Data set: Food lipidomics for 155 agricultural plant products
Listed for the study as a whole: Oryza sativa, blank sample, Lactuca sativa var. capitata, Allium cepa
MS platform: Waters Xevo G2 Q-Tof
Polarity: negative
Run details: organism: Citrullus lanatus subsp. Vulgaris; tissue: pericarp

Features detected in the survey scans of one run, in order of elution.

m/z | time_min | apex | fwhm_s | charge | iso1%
144.884 | 11.32 | 4.8e2 | 2 | - | -
299.198 | 11.33 | 6.1e2 | 4 | - | -
199.810 | 11.33 | 3.7e2 | 1 | - | -
169.879 | 11.33 | 1.7e2 | 3 | - | -
107.023 | 11.33 | 1.7e2 | 1 | - | -
146.966 | 11.33 | 5.0e2 | 5 | - | -
180.859 | 11.33 | 2.2e2 | 2 | - | -
106.042 | 11.33 | 1.8e2 | 3 | - | -
300.209 | 11.33 | 1.8e2 | 2 | - | -
148.051 | 11.34 | 2.4e2 | 4 | - | -
146.881 | 11.34 | 2.2e2 | 3 | - | -
195.810 | 11.35 | 5.8e2 | 2 | - | -
320.715 | 11.35 | 4.5e2 | 3 | - | -
142.879 | 11.35 | 2.6e2 | 2 | - | -
127.052 | 11.35 | 1.7e2 | 2 | - | -
221.841 | 11.36 | 3.8e2 | 3 | - | -
144.877 | 11.36 | 3.0e2 | 3 | - | -
322.710 | 11.37 | 3.1e2 | 2 | - | -
150.068 | 11.37 | 3.1e2 | 2 | - | -
299.201 | 11.38 | 4.6e2 | 3 | - | -
142.884 | 11.38 | 3.2e2 | 2 | - | -
187.940 | 11.38 | 2.5e2 | 3 | - | -
110.043 | 11.38 | 1.7e2 | 3 | - | -
669.451 | 11.38 | 2.5e2 | 3 | - | -
134.893 | 11.39 | 1.8e2 | 2 | - | -
671.463 | 11.39 | 2.8e2 | 4 | - | -
134.036 | 11.39 | 2.6e2 | 3 | - | -
221.838 | 11.39 | 1.8e2 | 4 | - | -
197.805 | 11.40 | 5.5e2 | 3 | - | -
693.453 | 11.40 | 2.0e2 | 7 | - | -
162.894 | 11.41 | 2.2e2 | 3 | - | -
695.456 | 11.41 | 2.0e2 | 2 | - | -
231.933 | 11.41 | 2.2e2 | 2 | - | -
130.991 | 11.42 | 1.9e2 | 1 | - | -
299.204 | 11.42 | 5.6e2 | 1 | - | -
377.280 | 11.42 | 2.0e2 | 4 | - | -
219.847 | 11.43 | 3.8e2 | 4 | - | -
110.039 | 11.43 | 1.8e2 | 3 | - | -
669.449 | 11.43 | 3.8e2 | 2 | - | -
199.806 | 11.44 | 2.8e2 | 2 | - | -
282.920 | 11.44 | 1.7e2 | 1 | - | -
137.032 | 11.44 | 1.8e2 | 2 | - | -
119.947 | 11.44 | 1.8e2 | 2 | - | -
695.461 | 11.45 | 2.4e2 | 2 | - | -
107.022 | 11.45 | 2.2e2 | 2 | - | -
377.272 | 11.45 | 1.8e2 | 2 | - | -
148.054 | 11.45 | 1.7e2 | 4 | - | -
257.816 | 11.46 | 2.6e2 | 4 | - | -
322.709 | 11.47 | 6.0e2 | 2 | - | -
120.055 | 11.47 | 2.5e2 | 2 | - | -
695.467 | 11.47 | 2.2e2 | 2 | - | -
324.709 | 11.48 | 2.9e2 | 2 | - | -
221.840 | 11.48 | 2.3e2 | 3 | - | -
144.882 | 11.49 | 3.7e2 | 4 | - | -
123.056 | 11.49 | 2.5e2 | 2 | - | -
197.807 | 11.49 | 4.6e2 | 3 | - | -
134.034 | 11.49 | 3.4e2 | 2 | - | -
106.039 | 11.49 | 2.5e2 | 2 | - | -
673.490 | 11.49 | 1.9e2 | 3 | - | -
137.007 | 11.49 | 1.9e2 | 2 | - | -
299.206 | 11.50 | 3.6e2 | 3 | - | -
243.902 | 11.50 | 2.6e2 | 3 | - | -
124.053 | 11.51 | 3.1e2 | 1 | - | -
121.036 | 11.52 | 2.4e2 | 3 | - | -
245.894 | 11.52 | 2.0e2 | 2 | - | -
671.467 | 11.53 | 4.0e2 | 2 | - | -
124.051 | 11.53 | 2.8e2 | 2 | - | -
121.046 | 11.53 | 2.4e2 | 3 | - | -
255.827 | 11.54 | 3.1e2 | 1 | - | -
243.905 | 11.54 | 4.6e2 | 2 | - | -
486.285 | 11.56 | 2.5e2 | 2 | - | -
320.715 | 11.56 | 4.5e2 | 3 | - | -
693.450 | 11.56 | 1.7e2 | 2 | - | -
669.453 | 11.56 | 2.2e2 | 2 | - | -
106.040 | 11.56 | 2.1e2 | 3 | - | -
243.900 | 11.57 | 4.9e2 | 1 | - | -
123.058 | 11.58 | 2.6e2 | 3 | - | -
162.896 | 11.58 | 1.9e2 | 1 | - | -
243.955 | 11.58 | 1.7e2 | 2 | - | -
134.038 | 11.59 | 2.0e2 | 3 | - | -
221.847 | 11.59 | 2.3e2 | 4 | - | -
158.976 | 11.59 | 5.2e2 | 4 | - | -
485.274 | 11.59 | 2.0e2 | 3 | - | -
219.846 | 11.60 | 4.8e2 | 6 | - | -
695.456 | 11.60 | 4.2e2 | 3 | - | -
245.892 | 11.61 | 1.8e2 | 3 | - | -
324.718 | 11.61 | 2.1e2 | 2 | - | -
148.050 | 11.62 | 2.8e2 | 3 | - | -
164.895 | 11.62 | 2.0e2 | 1 | - | -
299.200 | 11.63 | 5.3e2 | 5 | - | -
142.884 | 11.63 | 3.2e2 | 7 | - | -
197.809 | 11.64 | 5.4e2 | 9 | - | -
124.051 | 11.65 | 2.8e2 | 2 | - | -
318.715 | 11.65 | 2.8e2 | 2 | - | -
144.879 | 11.65 | 5.7e2 | 2 | - | -
195.807 | 11.65 | 2.4e2 | 2 | - | -
199.805 | 11.65 | 2.2e2 | 4 | - | -
107.024 | 11.65 | 2.1e2 | 2 | - | -
257.819 | 11.65 | 2.8e2 | 2 | - | -
243.902 | 11.66 | 2.6e2 | 2 | - | -
669.451 | 11.66 | 2.8e2 | 3 | - | -
162.890 | 11.66 | 2.2e2 | 3 | - | -
144.884 | 11.67 | 3.5e2 | 4 | - | -
187.942 | 11.67 | 2.4e2 | 1 | - | -
136.052 | 11.67 | 1.8e2 | 7 | - | -
123.057 | 11.67 | 3.2e2 | 2 | - | -
144.877 | 11.68 | 4.0e2 | 2 | - | -
106.042 | 11.68 | 3.2e2 | 2 | - | -
671.471 | 11.68 | 2.6e2 | 2 | - | -
324.715 | 11.68 | 2.2e2 | 5 | - | -
158.976 | 11.68 | 5.4e2 | 5 | - | -
195.811 | 11.68 | 5.1e2 | 3 | - | -
146.965 | 11.69 | 6.4e2 | 8 | - | -
197.810 | 11.69 | 3.8e2 | 1 | - | -
182.839 | 11.69 | 2.2e2 | 2 | - | -
124.049 | 11.70 | 2.6e2 | 2 | - | -
219.843 | 11.70 | 3.8e2 | 5 | - | -
255.824 | 11.70 | 2.5e2 | 2 | - | -
146.967 | 11.71 | 3.4e2 | 2 | - | -
670.461 | 11.72 | 2.6e2 | 3 | - | -
430.628 | 11.72 | 2.1e2 | 3 | - | -
134.033 | 11.72 | 2.0e2 | 2 | - | -
107.024 | 11.73 | 3.3e2 | 2 | - | -
124.055 | 11.73 | 1.8e2 | 2 | - | -
146.961 | 11.75 | 6.5e2 | 3 | - | -
324.711 | 11.75 | 1.7e2 | 2 | - | -
191.860 | 11.75 | 1.7e2 | 2 | - | -
201.961 | 11.76 | 3.5e2 | 3 | - | -
695.467 | 11.76 | 3.0e2 | 3 | - | -
245.892 | 11.76 | 2.8e2 | 2 | - | -
195.813 | 11.77 | 5.8e2 | 2 | - | -
142.881 | 11.77 | 4.8e2 | 3 | - | -
123.057 | 11.77 | 2.6e2 | 1 | - | -
139.006 | 11.77 | 2.3e2 | 3 | - | -
221.841 | 11.77 | 2.1e2 | 2 | - | -
148.051 | 11.78 | 1.8e2 | 2 | - | -
322.717 | 11.79 | 3.8e2 | 5 | - | -
189.865 | 11.79 | 2.3e2 | 2 | - | -
257.827 | 11.79 | 1.7e2 | 2 | - | -
320.718 | 11.79 | 4.2e2 | 5 | - | -
197.807 | 11.80 | 5.4e2 | 8 | - | -
672.464 | 11.80 | 2.1e2 | 2 | - | -
146.879 | 11.80 | 2.3e2 | 3 | - | -
320.714 | 11.81 | 3.6e2 | 2 | - | -
187.942 | 11.81 | 1.7e2 | 2 | - | -
243.950 | 11.82 | 2.5e2 | 1 | - | -
195.809 | 11.82 | 5.5e2 | 4 | - | -
282.925 | 11.82 | 2.0e2 | 2 | - | -
137.038 | 11.83 | 1.7e2 | 3 | - | -
144.882 | 11.83 | 5.2e2 | 5 | - | -
318.716 | 11.83 | 2.0e2 | 5 | - | -
106.040 | 11.83 | 1.9e2 | 8 | - | -
123.055 | 11.84 | 5.5e2 | 3 | - | -
695.457 | 11.84 | 1.8e2 | 2 | - | -
146.966 | 11.84 | 5.5e2 | 5 | - | -
127.049 | 11.84 | 2.9e2 | 2 | - | -
219.841 | 11.85 | 2.7e2 | 3 | - | -
322.715 | 11.85 | 3.3e2 | 2 | - | -
134.035 | 11.85 | 1.7e2 | 7 | - | -
138.021 | 11.86 | 1.9e2 | 3 | - | -
320.717 | 11.86 | 4.2e2 | 2 | - | -
257.822 | 11.87 | 2.0e2 | 2 | - | -
299.198 | 11.87 | 6.1e2 | 1 | - | -
695.465 | 11.88 | 1.8e2 | 2 | - | -
261.895 | 11.88 | 1.6e2 | 3 | - | -
243.900 | 11.90 | 3.8e2 | 1 | - | -
320.723 | 11.91 | 3.0e2 | 3 | - | -
136.051 | 11.91 | 1.7e2 | 1 | - | -
189.859 | 11.91 | 2.0e2 | 1 | - | -
299.204 | 11.91 | 6.2e2 | 4 | - | -
231.935 | 11.91 | 2.8e2 | 2 | - | -
187.945 | 11.91 | 2.7e2 | 3 | - | -
324.719 | 11.91 | 2.5e2 | 3 | - | -
485.284 | 11.93 | 2.2e2 | 4 | - | -
320.715 | 11.93 | 4.0e2 | 4 | - | -
197.803 | 11.93 | 4.0e2 | 2 | - | -
695.450 | 11.93 | 2.4e2 | 1 | - | -
199.808 | 11.93 | 2.7e2 | 2 | - | -
195.808 | 11.94 | 4.2e2 | 4 | - | -
669.453 | 11.94 | 2.1e2 | 2 | - | -
219.844 | 11.95 | 3.5e2 | 3 | - | -
255.819 | 11.95 | 2.1e2 | 2 | - | -
221.841 | 11.96 | 2.5e2 | 2 | - | -
197.810 | 11.96 | 5.0e2 | 2 | - | -
158.976 | 11.97 | 5.0e2 | 2 | - | -
231.936 | 11.97 | 2.2e2 | 2 | - | -
243.952 | 11.97 | 2.2e2 | 2 | - | -
212.853 | 11.97 | 1.8e2 | 2 | - | -
123.052 | 11.97 | 2.5e2 | 3 | - | -
101.933 | 11.97 | 2.3e2 | 3 | - | -
697.478 | 11.97 | 2.0e2 | 2 | - | -
137.008 | 11.97 | 1.8e2 | 3 | - | -
181.940 | 11.97 | 1.8e2 | 3 | - | -
322.717 | 11.98 | 2.7e2 | 2 | - | -
318.718 | 11.98 | 1.8e2 | 2 | - | -
669.439 | 11.99 | 4.4e2 | 2 | - | -
106.040 | 11.99 | 3.3e2 | 4 | - | -
732.430 | 11.99 | 1.8e2 | 2 | - | -
219.848 | 12.00 | 4.1e2 | 2 | - | -
144.883 | 12.00 | 3.4e2 | 3 | - | -
180.859 | 12.00 | 2.0e2 | 2 | - | -
155.045 | 12.00 | 1.9e2 | 2 | - | -
322.710 | 12.01 | 3.2e2 | 2 | - | -
693.441 | 12.01 | 2.6e2 | 2 | - | -
669.454 | 12.01 | 2.7e2 | 2 | - | -
162.890 | 12.01 | 2.0e2 | 3 | - | -
199.807 | 12.02 | 3.7e2 | 2 | - | -
243.900 | 12.02 | 3.5e2 | 2 | - | -
671.464 | 12.02 | 2.9e2 | 1 | - | -
320.720 | 12.02 | 2.3e2 | 4 | - | -
146.966 | 12.02 | 6.0e2 | 13 | - | -
182.840 | 12.02 | 1.7e2 | 2 | - | -
286.755 | 12.03 | 1.8e2 | 2 | - | -
123.056 | 12.03 | 2.2e2 | 5 | - | -
199.801 | 12.04 | 2.7e2 | 3 | - | -
671.476 | 12.04 | 2.5e2 | 3 | - | -
174.862 | 12.04 | 2.1e2 | 2 | - | -
320.712 | 12.05 | 2.5e2 | 2 | - | -
195.807 | 12.05 | 4.5e2 | 3 | - | -
672.466 | 12.05 | 2.7e2 | 2 | - | -
144.881 | 12.06 | 3.6e2 | 3 | - | -
671.455 | 12.06 | 2.2e2 | 3 | - | -
318.716 | 12.06 | 2.4e2 | 3 | - | -
136.049 | 12.07 | 2.2e2 | 3 | - | -
257.819 | 12.07 | 1.9e2 | 2 | - | -
197.810 | 12.07 | 6.1e2 | 3 | - | -
158.976 | 12.08 | 6.5e2 | 3 | - | -
162.895 | 12.08 | 2.6e2 | 2 | - | -
181.938 | 12.09 | 2.0e2 | 3 | - | -
322.714 | 12.10 | 5.7e2 | 1 | - | -
756.439 | 12.10 | 2.4e2 | 2 | - | -
106.042 | 12.10 | 2.2e2 | 2 | - | -
142.878 | 12.10 | 2.1e2 | 3 | - | -
243.896 | 12.11 | 2.3e2 | 2 | - | -
693.448 | 12.11 | 1.7e2 | 2 | - | -
119.947 | 12.12 | 2.4e2 | 2 | - | -
344.190 | 12.12 | 1.9e2 | 4 | - | -
100.935 | 12.12 | 4.0e2 | 2 | - | -
187.933 | 12.12 | 2.4e2 | 2 | - | -
697.486 | 12.12 | 2.3e2 | 2 | - | -
199.802 | 12.12 | 2.0e2 | 2 | - | -
142.884 | 12.12 | 1.9e2 | 3 | - | -
134.035 | 12.13 | 2.0e2 | 3 | - | -
148.048 | 12.13 | 1.9e2 | 5 | - | -
144.878 | 12.14 | 2.9e2 | 4 | - | -
187.939 | 12.14 | 2.2e2 | 2 | - | -
255.824 | 12.14 | 2.1e2 | 3 | - | -
219.840 | 12.15 | 2.7e2 | 2 | - | -
695.462 | 12.15 | 3.8e2 | 1 | - | -
299.202 | 12.16 | 4.7e2 | 3 | - | -
669.448 | 12.16 | 3.0e2 | 4 | - | -
127.049 | 12.17 | 3.0e2 | 2 | - | -
107.024 | 12.17 | 2.2e2 | 1 | - | -
320.716 | 12.17 | 3.8e2 | 2 | - | -
243.898 | 12.17 | 2.4e2 | 2 | - | -
255.816 | 12.17 | 2.4e2 | 1 | - | -
182.861 | 12.18 | 2.1e2 | 3 | - | -
162.895 | 12.18 | 1.8e2 | 2 | - | -
181.941 | 12.18 | 1.9e2 | 3 | - | -
219.847 | 12.19 | 3.1e2 | 4 | - | -
255.826 | 12.19 | 2.7e2 | 2 | - | -
139.006 | 12.19 | 2.1e2 | 2 | - | -
180.859 | 12.19 | 2.7e2 | 4 | - | -
324.715 | 12.19 | 2.2e2 | 1 | - | -
693.449 | 12.19 | 2.2e2 | 3 | - | -
672.472 | 12.19 | 2.1e2 | 2 | - | -
144.883 | 12.20 | 3.4e2 | 2 | - | -
135.047 | 12.20 | 2.1e2 | 2 | - | -
123.059 | 12.20 | 1.8e2 | 4 | - | -
485.292 | 12.21 | 3.2e2 | 3 | - | -
671.463 | 12.21 | 2.2e2 | 2 | - | -
129.020 | 12.21 | 2.0e2 | 1 | - | -
134.036 | 12.22 | 3.4e2 | 3 | - | -
142.880 | 12.22 | 3.2e2 | 6 | - | -
195.809 | 12.22 | 4.6e2 | 3 | - | -
221.843 | 12.22 | 3.3e2 | 3 | - | -
257.819 | 12.23 | 3.0e2 | 2 | - | -
243.901 | 12.23 | 2.6e2 | 1 | - | -
124.054 | 12.23 | 1.7e2 | 2 | - | -
320.720 | 12.25 | 4.5e2 | 4 | - | -
322.718 | 12.25 | 2.7e2 | 2 | - | -
137.006 | 12.25 | 1.9e2 | 4 | - | -
144.882 | 12.26 | 5.3e2 | 3 | - | -
124.043 | 12.26 | 1.8e2 | 2 | - | -
144.879 | 12.27 | 5.0e2 | 5 | - | -
106.039 | 12.27 | 2.5e2 | 3 | - | -
158.893 | 12.27 | 1.7e2 | 3 | - | -
199.803 | 12.27 | 2.6e2 | 6 | - | -
134.032 | 12.27 | 2.4e2 | 2 | - | -
245.892 | 12.28 | 3.6e2 | 2 | - | -
221.841 | 12.28 | 3.0e2 | 5 | - | -
123.057 | 12.28 | 1.8e2 | 1 | - | -
319.227 | 12.28 | 4.2e2 | 2 | - | -
324.709 | 12.28 | 2.4e2 | 4 | - | -
669.444 | 12.28 | 2.2e2 | 2 | - | -
255.824 | 12.28 | 1.8e2 | 3 | - | -
134.043 | 12.29 | 4.7e2 | 1 | - | -
139.009 | 12.29 | 4.7e2 | 2 | - | -
219.846 | 12.30 | 3.8e2 | 4 | - | -
243.898 | 12.31 | 4.0e2 | 3 | - | -
221.846 | 12.31 | 2.3e2 | 3 | - | -
158.888 | 12.31 | 1.9e2 | 1 | - | -
124.052 | 12.31 | 2.8e2 | 1 | - | -
324.717 | 12.31 | 1.9e2 | 2 | - | -
107.024 | 12.32 | 2.3e2 | 3 | - | -
255.819 | 12.32 | 2.1e2 | 3 | - | -
180.857 | 12.32 | 5.5e2 | 1 | - | -
158.976 | 12.33 | 6.4e2 | 6 | - | -
181.934 | 12.33 | 1.7e2 | 3 | - | -
142.881 | 12.34 | 3.6e2 | 2 | - | -
182.840 | 12.34 | 1.7e2 | 3 | - | -
671.463 | 12.34 | 3.3e2 | 2 | - | -
219.844 | 12.35 | 3.5e2 | 2 | - | -
695.467 | 12.35 | 2.2e2 | 3 | - | -
257.816 | 12.35 | 2.1e2 | 2 | - | -
106.040 | 12.36 | 2.8e2 | 2 | - | -
299.206 | 12.36 | 4.6e2 | 3 | - | -
187.939 | 12.37 | 3.0e2 | 2 | - | -
119.944 | 12.37 | 2.1e2 | 2 | - | -
231.930 | 12.38 | 1.9e2 | 2 | - | -
123.056 | 12.38 | 2.5e2 | 2 | - | -
144.882 | 12.39 | 2.2e2 | 2 | - | -
320.713 | 12.39 | 2.9e2 | 2 | - | -
134.032 | 12.39 | 2.6e2 | 2 | - | -
300.206 | 12.39 | 1.8e2 | 1 | - | -
150.067 | 12.39 | 1.8e2 | 2 | - | -
138.020 | 12.40 | 1.8e2 | 3 | - | -
144.877 | 12.40 | 4.4e2 | 2 | - | -
322.715 | 12.41 | 4.3e2 | 2 | - | -
130.038 | 12.41 | 2.8e2 | 2 | - | -
672.475 | 12.41 | 2.3e2 | 3 | - | -
159.890 | 12.41 | 2.2e2 | 2 | - | -
142.879 | 12.42 | 5.5e2 | 4 | - | -
162.892 | 12.42 | 3.5e2 | 2 | - | -
182.860 | 12.42 | 3.4e2 | 2 | - | -
197.807 | 12.43 | 5.4e2 | 8 | - | -
299.197 | 12.43 | 4.2e2 | 1 | - | -
318.717 | 12.43 | 1.7e2 | 2 | - | -
695.465 | 12.44 | 3.1e2 | 2 | - | -
670.452 | 12.44 | 2.8e2 | 1 | - | -
673.484 | 12.44 | 1.7e2 | 2 | - | -
261.890 | 12.44 | 2.0e2 | 3 | - | -
120.056 | 12.44 | 1.8e2 | 3 | - | -
297.872 | 12.44 | 1.7e2 | 2 | - | -
123.053 | 12.44 | 4.2e2 | 2 | - | -
324.708 | 12.44 | 2.1e2 | 5 | - | -
136.052 | 12.45 | 2.4e2 | 2 | - | -
322.710 | 12.45 | 2.8e2 | 4 | - | -
137.036 | 12.46 | 4.0e2 | 1 | - | -
158.971 | 12.47 | 5.0e2 | 3 | - | -
243.894 | 12.47 | 2.5e2 | 3 | - | -
430.629 | 12.47 | 1.9e2 | 3 | - | -
137.010 | 12.47 | 1.8e2 | 2 | - | -
106.040 | 12.47 | 3.3e2 | 3 | - | -
123.056 | 12.47 | 2.9e2 | 2 | - | -
671.459 | 12.47 | 2.9e2 | 2 | - | -
320.717 | 12.47 | 2.6e2 | 2 | - | -
199.803 | 12.47 | 2.5e2 | 4 | - | -
110.039 | 12.48 | 2.1e2 | 2 | - | -
219.844 | 12.49 | 3.4e2 | 4 | - | -
243.899 | 12.49 | 3.3e2 | 2 | - | -
144.880 | 12.49 | 3.1e2 | 3 | - | -
146.880 | 12.50 | 2.3e2 | 2 | - | -
136.049 | 12.50 | 2.3e2 | 2 | - | -
138.021 | 12.50 | 2.1e2 | 1 | - | -
112.986 | 12.51 | 1.8e2 | 2 | - | -
671.468 | 12.51 | 3.8e2 | 1 | 1 | 45
195.810 | 12.52 | 5.5e2 | 4 | - | -
299.197 | 12.52 | 4.6e2 | 5 | - | -
160.052 | 12.52 | 1.7e2 | 2 | - | -
219.847 | 12.53 | 3.2e2 | 2 | - | -
144.884 | 12.53 | 3.1e2 | 5 | - | -
209.947 | 12.53 | 1.9e2 | 3 | - | -
231.935 | 12.53 | 1.9e2 | 2 | - | -
669.449 | 12.54 | 3.5e2 | 2 | - | -
119.947 | 12.54 | 2.1e2 | 2 | - | -
100.931 | 12.54 | 3.6e2 | 3 | - | -
320.716 | 12.55 | 3.4e2 | 4 | - | -
182.838 | 12.55 | 3.2e2 | 2 | - | -
245.888 | 12.55 | 1.8e2 | 2 | - | -
106.039 | 12.56 | 2.4e2 | 4 | - | -
288.901 | 12.57 | 2.1e2 | 2 | - | -
138.020 | 12.57 | 1.7e2 | 3 | - | -
195.808 | 12.58 | 4.4e2 | 3 | - | -
318.720 | 12.58 | 2.7e2 | 2 | - | -
322.714 | 12.59 | 4.6e2 | 4 | - | -
221.841 | 12.59 | 2.7e2 | 5 | - | -
146.968 | 12.59 | 4.9e2 | 2 | - | -
671.449 | 12.59 | 1.8e2 | 2 | - | -
756.450 | 12.59 | 1.9e2 | 3 | - | -
219.850 | 12.60 | 4.1e2 | 2 | - | -
142.886 | 12.60 | 2.6e2 | 2 | - | -
243.903 | 12.60 | 2.3e2 | 2 | - | -
124.050 | 12.60 | 2.1e2 | 2 | - | -
100.932 | 12.60 | 4.9e2 | 2 | - | -
119.946 | 12.60 | 2.0e2 | 3 | - | -
148.048 | 12.61 | 1.7e2 | 2 | - | -
320.719 | 12.61 | 3.2e2 | 4 | - | -
158.972 | 12.62 | 6.1e2 | 3 | - | -
123.054 | 12.62 | 3.1e2 | 5 | - | -
